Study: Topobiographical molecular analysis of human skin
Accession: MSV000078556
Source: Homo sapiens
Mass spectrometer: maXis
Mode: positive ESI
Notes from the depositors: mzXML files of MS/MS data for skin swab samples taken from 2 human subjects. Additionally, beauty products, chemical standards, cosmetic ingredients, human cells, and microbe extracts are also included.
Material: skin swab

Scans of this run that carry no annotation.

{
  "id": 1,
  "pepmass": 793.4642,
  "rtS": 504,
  "x": [141.114, 197.078, 202.089, 223.132, 277.208, 333.294, 335.152, 337.097, 366.140, 438.190, 447.314, 630.460, 657.226, 673.485, 674.487, 691.496, 692.498, 693.501, 696.519, 789.678, 790.069, 791.550],
  "abundance": [144, 157, 151, 157, 157, 151, 151, 205, 239, 157, 253, 212, 157, 999, 438, 288, 274, 199, 171, 151, 164, 219]
}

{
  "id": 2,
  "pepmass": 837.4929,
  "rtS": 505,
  "x": [210.957, 215.159, 237.217, 337.104, 365.161, 373.245, 381.281, 425.375, 681.380, 717.368, 717.516, 718.517, 719.489, 729.566, 735.525, 736.529, 737.501, 737.540, 749.399, 751.423, 761.413, 834.841],
  "abundance": [147, 136, 125, 130, 125, 125, 163, 136, 141, 130, 999, 359, 125, 130, 174, 614, 174, 223, 152, 179, 130, 130]
}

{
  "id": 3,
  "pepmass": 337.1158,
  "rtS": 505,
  "x": [91.053, 97.099, 100.075, 107.088, 111.080, 111.116, 139.109, 149.139, 163.145, 171.155, 177.174, 193.201, 195.179, 199.191, 213.198, 240.228, 254.263, 282.276, 296.291, 303.302, 321.315, 322.318],
  "abundance": [157, 171, 281, 157, 157, 157, 157, 171, 157, 185, 192, 192, 192, 164, 185, 260, 226, 171, 212, 315, 999, 233]
}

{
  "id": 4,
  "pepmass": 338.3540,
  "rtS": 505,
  "x": [95.087, 97.102, 109.101, 111.117, 123.115, 125.095, 128.108, 135.115, 137.129, 153.128, 184.171, 212.199, 219.211, 237.219, 240.230, 254.249, 268.264, 282.277, 303.306, 304.305, 321.315, 322.318],
  "abundance": [172, 216, 133, 196, 125, 122, 172, 172, 166, 128, 130, 163, 116, 154, 193, 213, 119, 172, 999, 136, 809, 379]
}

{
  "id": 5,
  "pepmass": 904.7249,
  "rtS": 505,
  "x": [111.083, 157.105, 161.118, 177.110, 213.111, 213.163, 263.140, 268.890, 269.244, 274.787, 314.281, 360.220, 365.128, 366.146, 399.293, 429.308, 493.382, 591.476, 742.652, 887.668, 901.328, 903.126],
  "abundance": [692, 538, 512, 589, 563, 666, 538, 512, 640, 563, 692, 512, 538, 512, 640, 512, 538, 538, 538, 999, 563, 871]
}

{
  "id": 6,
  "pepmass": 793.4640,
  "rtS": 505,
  "x": [119.088, 121.069, 195.115, 200.028, 204.191, 243.120, 243.161, 307.303, 385.216, 407.198, 477.357, 494.367, 539.184, 673.485, 674.484, 675.490, 692.504, 713.528, 771.514, 789.528, 791.550, 791.602],
  "abundance": [191, 236, 218, 200, 200, 282, 209, 200, 209, 200, 300, 263, 209, 999, 872, 300, 645, 282, 209, 282, 372, 318]
}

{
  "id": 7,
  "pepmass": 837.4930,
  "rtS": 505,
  "x": [115.108, 131.082, 175.143, 231.192, 248.028, 299.222, 327.760, 356.779, 357.219, 366.140, 425.850, 619.450, 717.511, 718.514, 719.523, 722.387, 735.526, 736.528, 737.527, 822.598, 833.600, 834.458],
  "abundance": [290, 290, 333, 333, 362, 347, 333, 319, 347, 405, 319, 304, 999, 579, 304, 304, 333, 492, 434, 304, 695, 333]
}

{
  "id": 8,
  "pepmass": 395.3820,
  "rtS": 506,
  "x": [107.085, 109.099, 111.118, 117.071, 129.068, 131.084, 133.100, 143.084, 145.101, 146.105, 147.114, 159.117, 173.130, 175.151, 187.144, 227.183, 241.196, 255.212, 275.276, 276.277, 289.290, 393.301],
  "abundance": [411, 366, 300, 483, 294, 385, 588, 320, 999, 320, 444, 601, 712, 307, 340, 274, 405, 483, 314, 300, 307, 268]
}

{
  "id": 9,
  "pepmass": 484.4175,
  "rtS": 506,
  "x": [91.050, 99.043, 101.061, 105.072, 107.089, 119.081, 125.132, 129.053, 130.055, 133.102, 141.113, 151.113, 175.110, 179.148, 193.123, 194.128, 195.137, 211.133, 212.135, 213.136, 449.790, 467.378],
  "abundance": [44, 69, 58, 42, 42, 40, 44, 66, 42, 102, 64, 66, 109, 46, 339, 98, 44, 999, 122, 73, 44, 46]
}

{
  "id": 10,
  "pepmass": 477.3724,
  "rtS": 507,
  "x": [93.074, 141.168, 149.020, 161.102, 190.925, 207.111, 219.203, 221.070, 223.052, 223.162, 227.168, 235.051, 277.152, 279.819, 281.692, 324.188, 333.280, 419.344, 441.371, 443.381, 475.329, 475.359],
  "abundance": [868, 683, 631, 605, 631, 999, 579, 579, 552, 631, 552, 815, 789, 631, 500, 500, 683, 500, 552, 789, 946, 657]
}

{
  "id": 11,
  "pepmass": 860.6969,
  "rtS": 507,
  "x": [98.070, 133.085, 134.087, 177.115, 185.012, 205.113, 279.161, 292.216, 295.215, 395.199, 401.262, 425.247, 461.349, 515.372, 567.424, 647.987, 779.553, 780.575, 793.451, 843.647, 844.633, 845.644],
  "abundance": [342, 471, 328, 342, 314, 314, 314, 385, 414, 300, 342, 300, 314, 300, 357, 357, 314, 471, 471, 999, 799, 442]
}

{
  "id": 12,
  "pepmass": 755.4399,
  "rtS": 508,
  "x": [173.153, 365.135, 366.137],
  "abundance": [51, 999, 179]
}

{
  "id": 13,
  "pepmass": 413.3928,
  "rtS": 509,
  "x": [97.065, 109.104, 117.070, 119.086, 131.086, 133.101, 144.092, 145.102, 159.116, 161.131, 163.108, 173.131, 174.131, 177.128, 200.160, 233.222, 235.243, 255.208, 273.221, 395.366, 396.368, 411.362],
  "abundance": [211, 186, 157, 153, 149, 178, 157, 157, 396, 326, 182, 330, 153, 194, 202, 149, 330, 178, 161, 999, 685, 570]
}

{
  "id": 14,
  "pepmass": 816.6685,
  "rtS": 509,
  "x": [133.102, 176.988, 199.171, 221.108, 234.113, 287.171, 298.737, 335.097, 341.346, 365.132, 413.259, 457.344, 475.407, 477.360, 480.383, 578.312, 619.479, 654.593, 779.607, 799.626, 800.612, 814.630],
  "abundance": [267, 232, 232, 256, 232, 232, 290, 290, 244, 256, 232, 244, 267, 999, 476, 256, 256, 279, 290, 349, 244, 418]
}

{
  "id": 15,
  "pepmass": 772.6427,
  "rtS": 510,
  "x": [115.072, 169.199, 214.143, 251.128, 261.203, 303.110, 309.216, 322.723, 327.185, 337.102, 341.342, 365.132, 385.371, 433.243, 455.246, 456.350, 503.307, 717.560, 755.588, 756.583, 766.981, 770.600],
  "abundance": [247, 247, 258, 314, 236, 281, 258, 303, 236, 247, 236, 348, 393, 281, 415, 281, 247, 247, 999, 629, 314, 359]
}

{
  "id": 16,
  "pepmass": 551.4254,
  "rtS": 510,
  "x": [115.114, 117.092, 173.154, 214.158, 233.175, 269.719, 272.191, 277.219, 291.218, 295.228, 296.228, 328.765, 533.453, 539.915, 540.414, 540.916, 542.389, 542.890, 543.390, 548.428, 548.930, 549.432],
  "abundance": [236, 162, 305, 276, 252, 268, 175, 313, 187, 471, 219, 162, 223, 703, 975, 597, 601, 321, 231, 906, 999, 703]
}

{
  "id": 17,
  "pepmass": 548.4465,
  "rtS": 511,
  "x": [115.110, 117.091, 173.153, 214.156, 231.193, 233.171, 269.717, 272.200, 277.215, 295.227, 298.742, 327.753, 347.279, 356.778, 385.810, 414.816, 539.911, 540.413, 540.916, 541.414, 542.388, 542.897],
  "abundance": [306, 183, 522, 156, 156, 98, 192, 164, 119, 252, 160, 177, 106, 85, 81, 90, 999, 866, 339, 146, 354, 337]
}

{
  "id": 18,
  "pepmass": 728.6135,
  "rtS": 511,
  "x": [140.074, 162.116, 181.093, 183.210, 194.164, 227.124, 244.170, 265.171, 285.852, 291.164, 329.241, 338.100, 349.178, 371.231, 385.364, 431.259, 459.276, 469.267, 471.194, 711.563, 712.564, 725.504],
  "abundance": [198, 225, 207, 216, 198, 198, 270, 243, 270, 270, 216, 369, 243, 261, 261, 225, 513, 216, 234, 999, 468, 288]
}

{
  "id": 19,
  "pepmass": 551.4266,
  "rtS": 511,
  "x": [115.111, 117.091, 173.154, 174.159, 233.171, 269.716, 270.219, 272.194, 277.214, 295.229, 298.741, 533.459, 539.913, 540.415, 540.912, 541.414, 542.394, 542.891, 543.391, 548.428, 548.931, 549.430],
  "abundance": [223, 357, 656, 220, 182, 536, 196, 220, 182, 364, 299, 185, 776, 913, 505, 182, 597, 439, 436, 491, 999, 851]
}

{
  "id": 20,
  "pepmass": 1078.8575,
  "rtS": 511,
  "x": [115.055, 115.115, 116.120, 117.091, 173.152, 179.153, 231.195, 233.177, 289.235, 292.213, 365.127, 446.839, 449.339, 465.351, 493.298, 495.336, 517.387, 586.354, 640.448, 1057.650, 1061.804, 1075.691],
  "abundance": [476, 571, 523, 452, 523, 476, 999, 476, 595, 476, 547, 500, 476, 690, 452, 452, 500, 547, 452, 452, 500, 452]
}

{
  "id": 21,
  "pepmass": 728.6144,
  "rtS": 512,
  "x": [134.099, 135.121, 175.102, 177.113, 193.129, 227.134, 283.155, 287.154, 337.106, 338.100, 365.134, 385.361, 453.247, 455.276, 459.275, 522.387, 623.499, 709.481, 711.562, 712.568, 713.556, 725.590],
  "abundance": [181, 181, 174, 322, 174, 268, 188, 188, 349, 248, 275, 275, 617, 188, 248, 194, 201, 275, 999, 355, 181, 188]
}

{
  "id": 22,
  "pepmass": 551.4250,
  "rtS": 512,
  "x": [115.112, 117.091, 173.152, 214.153, 231.193, 233.178, 243.177, 251.188, 272.197, 299.237, 301.216, 369.259, 539.912, 540.417, 540.916, 542.391, 542.891, 543.392, 543.891, 548.424, 548.928, 549.428],
  "abundance": [265, 154, 396, 156, 193, 106, 176, 223, 154, 123, 209, 106, 466, 575, 293, 583, 274, 126, 109, 999, 829, 394]
}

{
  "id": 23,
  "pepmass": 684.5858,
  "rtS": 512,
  "x": [99.045, 131.088, 133.086, 221.120, 294.198, 297.318, 309.192, 366.146, 375.241, 385.366, 396.252, 416.253, 438.402, 636.910, 647.446, 666.644, 667.531, 668.538, 669.535, 681.567, 681.852, 682.969],
  "abundance": [118, 128, 123, 123, 123, 143, 143, 154, 123, 174, 118, 200, 128, 133, 133, 143, 999, 405, 128, 302, 133, 123]
}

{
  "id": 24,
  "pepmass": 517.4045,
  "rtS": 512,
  "x": [125.096, 134.115, 145.069, 163.072, 183.132, 209.188, 221.150, 233.118, 261.148, 289.270, 313.280, 341.306, 365.130, 385.158, 399.325, 433.326, 453.322, 498.381, 500.967, 514.425, 515.311, 515.375],
  "abundance": [511, 581, 511, 488, 697, 441, 441, 999, 372, 534, 720, 441, 395, 488, 627, 465, 534, 302, 534, 441, 418, 813]
}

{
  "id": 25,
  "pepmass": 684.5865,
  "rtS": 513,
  "x": [111.041, 133.087, 177.114, 214.157, 221.137, 227.127, 233.177, 245.138, 250.253, 265.162, 269.715, 309.272, 365.140, 367.143, 385.361, 415.251, 416.257, 667.533, 668.540, 669.544, 681.491, 681.569],
  "abundance": [107, 300, 337, 123, 185, 123, 111, 156, 111, 156, 107, 119, 115, 238, 132, 193, 148, 999, 296, 276, 119, 119]
}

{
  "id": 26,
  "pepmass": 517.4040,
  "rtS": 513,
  "x": [105.066, 110.037, 127.075, 147.120, 161.090, 163.113, 174.148, 177.090, 195.104, 199.124, 227.198, 233.112, 234.115, 250.168, 259.160, 261.142, 305.107, 327.293, 482.379, 507.065, 507.996, 515.364],
  "abundance": [694, 583, 610, 583, 610, 527, 583, 527, 666, 666, 638, 944, 583, 722, 666, 999, 722, 583, 555, 583, 583, 944]
}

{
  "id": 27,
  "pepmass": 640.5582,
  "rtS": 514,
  "x": [94.887, 117.088, 133.086, 177.113, 209.101, 211.093, 221.141, 265.165, 279.191, 325.198, 341.338, 371.225, 385.366, 388.760, 423.367, 568.936, 605.478, 623.508, 624.514, 625.511, 637.528, 637.970],
  "abundance": [61, 87, 219, 189, 65, 67, 72, 74, 74, 63, 126, 196, 104, 63, 78, 63, 80, 999, 261, 115, 70, 70]
}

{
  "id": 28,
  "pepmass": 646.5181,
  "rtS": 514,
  "x": [107.088, 135.109, 153.005, 173.158, 216.091, 223.132, 239.273, 269.242, 301.209, 309.273, 337.103, 357.298, 393.234, 411.353, 421.353, 426.379, 559.153, 579.872, 611.471, 611.557, 643.463, 643.518],
  "abundance": [286, 311, 286, 363, 286, 286, 273, 299, 350, 480, 999, 286, 299, 273, 286, 286, 299, 324, 273, 286, 324, 350]
}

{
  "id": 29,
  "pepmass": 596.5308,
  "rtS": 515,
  "x": [121.069, 131.921, 133.085, 162.973, 177.111, 195.121, 209.231, 221.139, 297.310, 309.198, 327.200, 328.209, 341.342, 385.364, 386.366, 407.376, 491.439, 515.295, 535.448, 579.480, 580.488, 581.489],
  "abundance": [44, 42, 69, 41, 115, 54, 44, 159, 56, 73, 271, 52, 91, 80, 56, 44, 64, 42, 47, 999, 374, 124]
}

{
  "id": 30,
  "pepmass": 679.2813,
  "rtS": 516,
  "x": [101.054, 152.146, 163.074, 195.215, 227.200, 237.107, 248.169, 257.176, 283.252, 307.198, 337.104, 338.105, 361.243, 365.135, 366.136, 367.145, 387.252, 639.050, 677.022, 677.464],
  "abundance": [54, 41, 47, 54, 71, 43, 56, 51, 41, 43, 445, 239, 45, 999, 205, 62, 51, 41, 47, 92]
}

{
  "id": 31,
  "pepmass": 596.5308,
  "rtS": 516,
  "x": [95.087, 117.088, 127.148, 133.088, 163.077, 177.111, 221.136, 253.285, 280.152, 297.315, 327.201, 328.197, 337.106, 341.340, 385.363, 535.461, 579.483, 580.490, 581.490, 593.365, 593.431, 594.456],
  "abundance": [87, 63, 100, 109, 56, 139, 143, 67, 59, 89, 163, 69, 69, 122, 141, 61, 999, 302, 74, 82, 93, 74]
}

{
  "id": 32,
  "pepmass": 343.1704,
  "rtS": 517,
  "x": [105.033, 106.032, 107.964, 155.814, 163.075, 163.987, 164.079, 239.111, 279.783, 305.135, 327.221, 341.268, 341.326, 341.399],
  "abundance": [668, 59, 69, 79, 999, 65, 121, 90, 93, 72, 69, 55, 127, 69]
}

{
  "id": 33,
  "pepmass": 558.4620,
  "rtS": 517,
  "x": [143.091, 207.082, 209.113, 209.191, 219.135, 223.174, 277.142, 317.174, 327.174, 337.098, 339.109, 361.308, 372.293, 394.311, 469.973, 537.947, 556.453],
  "abundance": [333, 333, 368, 385, 316, 403, 420, 333, 351, 316, 351, 385, 456, 333, 333, 333, 999]
}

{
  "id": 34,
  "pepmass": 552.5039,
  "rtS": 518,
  "x": [97.104, 113.095, 133.088, 134.087, 172.090, 177.112, 180.147, 222.142, 273.224, 283.177, 284.178, 341.338, 342.340, 385.366, 491.433, 492.436, 535.455, 536.460, 537.394, 537.465, 549.349, 550.632],
  "abundance": [60, 47, 128, 51, 57, 119, 64, 51, 53, 290, 89, 173, 151, 53, 55, 77, 999, 360, 49, 115, 96, 57]
}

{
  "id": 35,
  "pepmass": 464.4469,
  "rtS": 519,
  "x": [99.119, 125.057, 133.084, 149.091, 177.110, 177.163, 195.123, 196.118, 253.291, 256.258, 341.345, 342.350, 418.062, 427.370, 445.369, 446.367, 447.403, 448.409, 449.411, 461.350, 464.447],
  "abundance": [44, 41, 74, 41, 68, 48, 294, 43, 46, 41, 74, 87, 50, 41, 59, 54, 999, 233, 76, 44, 57]
}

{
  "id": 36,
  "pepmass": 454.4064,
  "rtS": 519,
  "x": [107.086, 111.042, 138.091, 141.117, 148.073, 154.121, 174.151, 175.015, 178.120, 180.134, 183.227, 219.215, 252.877, 293.261, 325.292, 403.304, 406.364, 418.365, 436.378, 437.384, 438.340, 451.352],
  "abundance": [83, 74, 54, 47, 49, 94, 58, 56, 88, 74, 56, 52, 45, 54, 45, 58, 67, 54, 999, 121, 49, 72]
}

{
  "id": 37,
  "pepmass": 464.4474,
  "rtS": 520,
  "x": [133.087, 156.184, 177.111, 195.123, 255.263, 341.340, 447.405, 448.409, 449.411],
  "abundance": [93, 41, 100, 343, 61, 43, 999, 229, 40]
}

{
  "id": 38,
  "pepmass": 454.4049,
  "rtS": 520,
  "x": [97.029, 103.053, 105.072, 108.046, 111.045, 123.119, 125.079, 131.054, 135.079, 138.837, 153.097, 159.120, 162.096, 175.009, 178.120, 179.105, 196.133, 197.139, 436.377, 437.381, 452.342, 452.430],
  "abundance": [63, 53, 53, 61, 153, 66, 58, 61, 95, 66, 68, 66, 53, 85, 56, 284, 90, 63, 999, 233, 90, 56]
}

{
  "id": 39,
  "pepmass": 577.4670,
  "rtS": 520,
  "x": [115.109, 117.092, 173.154, 175.137, 227.198, 233.180, 289.248, 295.246, 298.742, 299.745, 301.724, 336.795, 337.104, 405.325, 411.349, 425.285, 568.934, 569.438, 569.938, 571.415, 571.915, 572.408],
  "abundance": [273, 285, 410, 149, 199, 372, 161, 168, 217, 168, 168, 161, 186, 161, 161, 155, 999, 490, 472, 658, 186, 317]
}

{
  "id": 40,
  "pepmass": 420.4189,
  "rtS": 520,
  "x": [76.097, 107.071, 113.133, 133.086, 151.097, 152.098, 159.108, 170.196, 174.146, 204.149, 217.160, 227.181, 253.291, 271.121, 307.240, 337.110, 338.096, 341.337, 359.353, 385.392, 403.377, 404.383],
  "abundance": [78, 78, 71, 335, 911, 124, 71, 74, 113, 81, 127, 78, 85, 74, 78, 74, 74, 145, 74, 78, 999, 290]
}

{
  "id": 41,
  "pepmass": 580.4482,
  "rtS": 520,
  "x": [115.112, 117.087, 173.152, 174.155, 214.154, 231.195, 233.174, 269.719, 272.201, 298.735, 549.414, 568.934, 569.432, 569.938, 570.427, 571.415, 571.915, 572.924, 577.448, 577.948, 578.453, 578.945],
  "abundance": [226, 111, 284, 97, 108, 126, 151, 111, 151, 295, 108, 449, 385, 126, 165, 463, 269, 111, 564, 999, 463, 136]
}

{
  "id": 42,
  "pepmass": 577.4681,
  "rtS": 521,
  "x": [115.072, 115.114, 173.153, 231.194, 232.196, 233.173, 243.172, 260.239, 269.720, 272.194, 273.165, 298.743, 405.324, 485.348, 560.500, 568.935, 569.435, 569.940, 570.441, 571.413, 571.913, 575.429],
  "abundance": [90, 192, 221, 122, 102, 163, 96, 96, 259, 93, 93, 141, 90, 90, 102, 999, 775, 259, 231, 388, 160, 125]
}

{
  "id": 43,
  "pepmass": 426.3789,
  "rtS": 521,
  "x": [93.066, 100.960, 145.100, 159.115, 164.150, 169.088, 175.152, 189.056, 201.161, 233.183, 285.220, 285.250, 303.155, 373.183, 385.185, 386.290, 391.257, 393.324, 397.226, 407.363, 424.379],
  "abundance": [656, 625, 656, 656, 625, 625, 687, 687, 593, 406, 780, 625, 718, 625, 718, 625, 999, 656, 625, 625, 625]
}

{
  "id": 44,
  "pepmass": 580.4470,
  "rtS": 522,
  "x": [115.112, 117.091, 173.155, 174.155, 214.153, 231.196, 232.199, 269.715, 289.237, 301.215, 301.721, 330.238, 568.931, 569.433, 569.939, 570.442, 571.412, 571.916, 572.416, 577.445, 577.946, 578.450],
  "abundance": [176, 181, 305, 93, 67, 67, 74, 85, 62, 70, 83, 78, 276, 386, 175, 79, 488, 203, 117, 822, 999, 531]
}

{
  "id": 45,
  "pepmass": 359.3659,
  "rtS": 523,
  "x": [104.901, 105.034, 106.037, 163.075, 164.080],
  "abundance": [42, 423, 51, 999, 108]
}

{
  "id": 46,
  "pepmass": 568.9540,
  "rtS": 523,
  "x": [115.112, 116.117, 117.091, 173.154, 175.132, 185.133, 214.153, 231.193, 233.175, 241.199, 243.176, 269.720, 270.218, 272.195, 272.703, 289.238, 298.743, 301.216, 328.261, 330.238, 347.274, 356.781],
  "abundance": [576, 347, 347, 999, 234, 250, 260, 892, 275, 311, 479, 556, 393, 347, 240, 398, 301, 255, 224, 234, 234, 280]
}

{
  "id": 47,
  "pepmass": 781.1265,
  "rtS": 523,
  "x": [173.152, 175.130, 183.101, 199.145, 231.193, 233.176, 251.188, 281.151, 291.220, 328.225, 365.137, 366.138, 497.245, 745.536, 772.080, 772.578, 777.572, 778.533, 778.594, 778.639, 779.500, 779.567],
  "abundance": [426, 251, 210, 223, 384, 272, 175, 223, 258, 168, 999, 321, 175, 314, 251, 258, 195, 244, 210, 168, 210, 237]
}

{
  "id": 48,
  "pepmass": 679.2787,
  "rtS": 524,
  "x": [99.043, 173.153, 203.102, 211.093, 250.152, 261.108, 271.272, 283.263, 284.267, 293.213, 295.088, 337.104, 338.104, 339.255, 365.136, 366.136, 367.141, 676.495, 676.603, 677.473, 677.531, 677.679],
  "abundance": [43, 60, 43, 41, 50, 67, 47, 45, 47, 47, 52, 633, 95, 60, 999, 265, 60, 50, 93, 69, 50, 50]
}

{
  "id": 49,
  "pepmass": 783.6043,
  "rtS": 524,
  "x": [115.112, 117.090, 173.153, 231.192, 233.175, 311.219, 337.230, 365.135, 366.138, 396.379, 405.327, 473.362, 498.412, 541.421, 576.383, 654.502, 768.601, 773.084, 780.590, 781.096, 781.593, 782.092],
  "abundance": [177, 68, 257, 121, 139, 68, 68, 999, 124, 68, 71, 77, 71, 77, 74, 71, 127, 160, 913, 795, 632, 301]
}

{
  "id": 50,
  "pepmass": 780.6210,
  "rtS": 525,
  "x": [115.112, 117.089, 135.119, 173.154, 175.133, 185.132, 231.197, 233.176, 283.269, 289.239, 325.213, 337.102, 344.232, 355.297, 365.135, 366.142, 408.308, 417.359, 465.370, 569.425, 641.510, 771.061],
  "abundance": [283, 294, 103, 418, 175, 95, 211, 227, 107, 115, 95, 131, 99, 111, 999, 275, 99, 95, 171, 99, 99, 95]
}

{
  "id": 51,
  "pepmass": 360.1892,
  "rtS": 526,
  "x": [105.034, 106.037, 163.076, 164.079],
  "abundance": [360, 81, 999, 144]
}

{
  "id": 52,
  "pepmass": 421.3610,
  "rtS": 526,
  "x": [105.069, 107.086, 119.086, 127.148, 128.060, 135.116, 140.013, 149.023, 150.027, 167.040, 170.105, 175.143, 183.119, 187.116, 191.177, 199.145, 202.134, 203.178, 217.159, 217.190, 275.173, 294.180],
  "abundance": [188, 164, 181, 205, 157, 90, 90, 265, 136, 104, 87, 111, 90, 87, 139, 195, 97, 87, 999, 94, 87, 90]
}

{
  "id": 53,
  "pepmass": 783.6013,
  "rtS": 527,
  "x": [115.074, 115.113, 116.111, 117.089, 173.156, 175.133, 231.196, 232.140, 255.228, 269.718, 365.135, 365.286, 366.138, 429.277, 485.348, 772.080, 780.591, 780.757, 781.093, 781.514, 781.591, 782.097],
  "abundance": [83, 79, 47, 125, 164, 85, 136, 51, 49, 51, 791, 53, 204, 59, 66, 57, 999, 60, 992, 68, 780, 336]
}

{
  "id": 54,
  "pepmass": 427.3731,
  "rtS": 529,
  "x": [109.101, 111.115, 119.084, 135.114, 137.132, 149.133, 173.096, 177.161, 178.167, 199.149, 219.210, 259.241, 267.174, 269.196, 289.257, 303.266, 341.324, 407.326, 409.346, 410.349, 411.350, 425.290],
  "abundance": [181, 108, 132, 146, 181, 195, 184, 111, 111, 125, 115, 139, 104, 338, 104, 118, 136, 139, 999, 393, 157, 108]
}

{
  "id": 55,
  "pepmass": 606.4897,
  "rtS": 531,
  "x": [93.068, 157.125, 173.155, 174.154, 175.110, 201.129, 269.715, 270.719, 272.193, 283.172, 298.741, 309.212, 327.762, 423.362, 597.951, 598.456, 598.963, 600.430, 603.431, 603.473, 604.431, 604.531],
  "abundance": [232, 268, 366, 339, 250, 214, 321, 214, 214, 214, 223, 214, 232, 277, 999, 366, 232, 294, 268, 268, 393, 285]
}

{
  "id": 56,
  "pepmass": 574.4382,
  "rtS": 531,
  "x": [107.088, 109.105, 121.095, 133.086, 141.116, 149.093, 190.971, 199.115, 207.100, 225.103, 227.205, 231.202, 232.207, 258.226, 281.245, 291.147, 301.710, 307.125, 313.302, 317.173, 337.105, 572.428],
  "abundance": [255, 223, 223, 234, 255, 234, 223, 276, 244, 244, 287, 266, 266, 244, 340, 287, 266, 244, 234, 999, 298, 234]
}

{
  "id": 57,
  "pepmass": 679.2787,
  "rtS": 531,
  "x": [115.081, 127.075, 221.144, 237.181, 251.050, 261.111, 283.258, 284.270, 286.198, 327.078, 337.105, 338.106, 365.135, 366.139, 383.138, 439.203, 495.269, 607.392, 662.656, 663.452, 664.454, 677.470],
  "abundance": [52, 43, 50, 43, 49, 61, 68, 43, 45, 85, 605, 205, 999, 229, 175, 173, 88, 54, 45, 439, 162, 56]
}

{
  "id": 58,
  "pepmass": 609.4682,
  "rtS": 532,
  "x": [115.113, 173.153, 175.136, 195.098, 233.179, 269.716, 271.243, 277.223, 327.275, 328.267, 423.362, 424.364, 577.477, 597.952, 598.454, 598.957, 599.451, 600.430, 600.931, 606.467, 606.972, 607.469],
  "abundance": [89, 119, 67, 56, 53, 83, 56, 67, 57, 54, 999, 349, 60, 119, 181, 84, 77, 166, 54, 656, 544, 259]
}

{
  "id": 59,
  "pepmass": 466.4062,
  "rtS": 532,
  "x": [99.043, 100.046, 105.069, 106.080, 109.066, 117.064, 119.060, 119.088, 131.084, 133.101, 134.101, 141.114, 147.117, 157.103, 163.075, 170.082, 175.112, 193.123, 194.125, 420.791, 421.363, 464.301],
  "abundance": [129, 47, 84, 53, 47, 49, 60, 95, 60, 246, 97, 58, 113, 122, 58, 66, 95, 999, 182, 47, 47, 47]
}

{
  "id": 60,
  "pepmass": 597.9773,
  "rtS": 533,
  "x": [107.086, 115.112, 117.091, 141.110, 163.115, 173.153, 174.156, 231.194, 233.176, 251.181, 260.232, 269.718, 270.222, 272.194, 289.239, 291.221, 295.189, 298.739, 328.260, 330.239, 356.792, 594.509],
  "abundance": [315, 503, 448, 299, 338, 999, 582, 739, 260, 267, 299, 472, 409, 598, 409, 275, 574, 307, 267, 299, 330, 291]
}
